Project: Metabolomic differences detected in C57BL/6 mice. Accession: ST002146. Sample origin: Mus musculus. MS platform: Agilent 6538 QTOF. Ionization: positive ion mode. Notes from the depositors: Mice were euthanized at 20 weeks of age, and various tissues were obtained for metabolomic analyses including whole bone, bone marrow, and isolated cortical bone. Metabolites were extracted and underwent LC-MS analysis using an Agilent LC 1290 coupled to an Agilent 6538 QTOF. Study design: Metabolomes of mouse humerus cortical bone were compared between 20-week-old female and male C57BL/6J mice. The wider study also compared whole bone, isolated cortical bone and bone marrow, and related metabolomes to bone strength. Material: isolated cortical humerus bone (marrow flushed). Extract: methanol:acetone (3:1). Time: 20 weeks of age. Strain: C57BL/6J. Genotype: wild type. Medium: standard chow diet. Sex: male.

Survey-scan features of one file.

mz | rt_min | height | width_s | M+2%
111.088 | 4.43 | 9.9e3 | 30 | -
112.891 | 4.47 | 2.0e4 | 26 | -
757.353 | 4.47 | 1.5e4 | 10 | 22
136.110 | 4.50 | 6.3e4 | 56 | -
112.895 | 4.50 | 1.9e4 | 15 | -
137.110 | 4.50 | 1.0e4 | 52 | -
122.095 | 4.52 | 3.0e5 | 80 | -
167.152 | 4.52 | 3.0e4 | 37 | -
337.902 | 4.52 | 1.1e4 | 25 | -
169.168 | 4.52 | 9.4e3 | 34 | -
102.127 | 4.54 | 3.8e5 | 26 | -
242.922 | 4.54 | 1.5e4 | 18 | -
122.923 | 4.57 | 3.6e4 | 16 | -
258.896 | 4.57 | 1.7e4 | 15 | -
692.369 | 4.59 | 2.2e4 | 11 | -
684.376 | 4.59 | 1.1e4 | 14 | -
274.870 | 4.61 | 1.4e4 | 15 | -
761.378 | 4.63 | 9.2e4 | 10 | 17
400.174 | 4.63 | 2.3e4 | 10 | -
745.408 | 4.63 | 1.8e4 | 10 | -
384.196 | 4.63 | 1.6e4 | 10 | -
392.688 | 4.63 | 1.1e4 | 10 | -
250.196 | 4.66 | 5.3e4 | 10 | -
206.170 | 4.66 | 4.5e4 | 10 | -
294.221 | 4.68 | 2.1e4 | 14 | -
141.134 | 4.70 | 1.4e4 | 12 | -
801.379 | 4.70 | 1.2e4 | 8 | -
222.164 | 4.70 | 1.1e4 | 19 | -
348.169 | 4.72 | 2.9e4 | 15 | 10
176.159 | 4.72 | 2.7e4 | 19 | -
288.174 | 4.72 | 1.9e4 | 16 | -
192.010 | 4.75 | 7.8e4 | 12 | 9
207.982 | 4.75 | 4.3e4 | 12 | -
139.121 | 4.75 | 2.8e4 | 12 | -
266.193 | 4.75 | 2.2e4 | 20 | -
436.224 | 4.75 | 1.6e4 | 10 | -
714.376 | 4.75 | 1.5e4 | 11 | -
304.147 | 4.75 | 1.3e4 | 12 | -
345.061 | 4.77 | 2.1e4 | 10 | 11
361.031 | 4.77 | 1.3e4 | 5 | -
748.516 | 4.77 | 9.9e3 | 10 | -
814.527 | 4.79 | 1.8e4 | 10 | 22
788.514 | 4.79 | 1.5e4 | 8 | -
790.527 | 4.79 | 1.4e4 | 7 | -
830.495 | 4.79 | 1.0e4 | 8 | 22
162.109 | 4.81 | 6.4e4 | 15 | -
192.121 | 4.81 | 5.1e4 | 11 | -
792.543 | 4.81 | 3.9e4 | 10 | 22
329.087 | 4.81 | 1.8e4 | 12 | -
267.107 | 4.81 | 1.1e4 | 8 | -
786.494 | 4.81 | 1.0e4 | 12 | -
200.064 | 4.81 | 9.1e3 | 15 | -
176.035 | 4.84 | 6.1e4 | 14 | -
114.062 | 4.84 | 3.6e4 | 12 | -
188.065 | 4.84 | 2.8e4 | 11 | -
764.510 | 4.84 | 2.7e4 | 8 | -
768.544 | 4.84 | 1.5e4 | 11 | -
184.089 | 4.84 | 1.1e4 | 7 | -
132.075 | 4.86 | 8.6e5 | 11 | -
154.056 | 4.86 | 1.1e5 | 8 | -
170.028 | 4.86 | 8.7e4 | 10 | -
332.198 | 4.86 | 7.0e4 | 14 | 3
805.411 | 4.86 | 5.0e4 | 8 | 17
414.195 | 4.86 | 4.4e4 | 8 | -
285.124 | 4.86 | 2.7e4 | 8 | -
307.108 | 4.86 | 2.0e4 | 7 | -
789.433 | 4.88 | 3.4e4 | 10 | -
166.083 | 4.88 | 2.4e4 | 11 | -
107.045 | 4.88 | 2.3e4 | 11 | -
208.112 | 4.88 | 1.9e4 | 8 | -
392.165 | 4.88 | 1.7e4 | 8 | -
120.078 | 4.91 | 4.2e5 | 11 | -
376.187 | 4.91 | 1.4e5 | 8 | -
136.074 | 4.91 | 1.2e5 | 10 | -
103.053 | 4.91 | 7.8e4 | 12 | -
165.050 | 4.91 | 5.0e4 | 11 | -
406.214 | 4.91 | 4.5e4 | 10 | -
310.218 | 4.91 | 3.6e4 | 18 | -
119.048 | 4.91 | 3.1e4 | 11 | -
387.277 | 4.91 | 3.0e4 | 8 | -
203.135 | 4.91 | 2.4e4 | 7 | -
182.075 | 4.91 | 2.1e4 | 10 | -
118.082 | 4.91 | 1.7e4 | 8 | -
147.041 | 4.91 | 1.6e4 | 12 | -
378.200 | 4.91 | 1.3e4 | 10 | -
131.046 | 4.91 | 1.2e4 | 12 | -
744.545 | 4.91 | 1.1e4 | 10 | -
241.147 | 4.91 | 9.9e3 | 10 | -
354.244 | 4.93 | 3.4e4 | 7 | -
100.109 | 4.95 | 1.3e5 | 29 | -
172.130 | 4.95 | 3.9e4 | 7 | -
398.270 | 4.95 | 2.0e4 | 10 | -
365.293 | 4.97 | 7.8e4 | 7 | 3
192.155 | 4.97 | 2.1e4 | 22 | -
174.143 | 4.97 | 2.1e4 | 10 | -
521.331 | 4.97 | 9.9e3 | 7 | -
229.149 | 5.00 | 6.5e4 | 18 | -
192.020 | 5.00 | 2.6e4 | 10 | -
130.048 | 5.00 | 2.4e4 | 10 | -
485.351 | 5.00 | 1.9e4 | 10 | -
